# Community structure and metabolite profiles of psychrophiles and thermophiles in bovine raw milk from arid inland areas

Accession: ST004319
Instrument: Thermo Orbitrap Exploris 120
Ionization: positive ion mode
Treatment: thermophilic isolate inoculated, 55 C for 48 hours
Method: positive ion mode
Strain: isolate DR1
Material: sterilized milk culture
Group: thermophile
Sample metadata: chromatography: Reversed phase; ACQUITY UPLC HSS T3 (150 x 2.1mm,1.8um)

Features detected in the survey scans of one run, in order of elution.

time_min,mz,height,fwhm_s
5.50,117.960,7.0e4,35
5.51,407.333,7.3e4,27
5.51,118.086,4.1e5,1
5.51,116.962,3.0e5,39
5.51,391.210,1.8e5,3
5.51,321.147,9.8e4,3
5.51,255.160,7.7e4,3
5.52,538.352,1.4e5,3
5.52,321.586,1.3e5,5
5.52,298.275,7.3e4,3
5.53,286.311,2.1e5,3
5.53,847.701,1.3e5,3
5.53,402.323,1.2e5,2
5.53,302.270,6.2e5,3
5.53,362.327,7.6e4,3
5.53,847.099,6.9e4,3
5.54,179.107,7.6e4,3
5.54,372.245,7.4e4,3
5.54,346.332,5.8e5,3
5.54,346.296,1.2e5,3
5.54,374.606,7.9e4,4
5.54,228.269,7.6e4,2
5.54,665.268,6.3e4,2
5.54,453.370,5.8e4,2
5.55,255.066,2.6e5,2
5.55,327.106,1.1e5,3
5.55,368.315,8.6e4,2
5.55,359.241,7.8e4,7
5.56,390.359,1.5e5,2
5.56,112.520,1.1e5,5
5.56,338.304,1.1e5,4
5.56,374.272,1.0e5,4
5.56,433.282,8.8e4,3
5.56,120.027,6.7e4,3
5.56,363.197,6.1e4,5
5.56,225.132,5.6e4,13
5.57,293.212,1.5e5,5
5.57,225.149,2.7e5,3
5.57,847.500,1.5e5,11
5.57,429.188,5.6e4,2
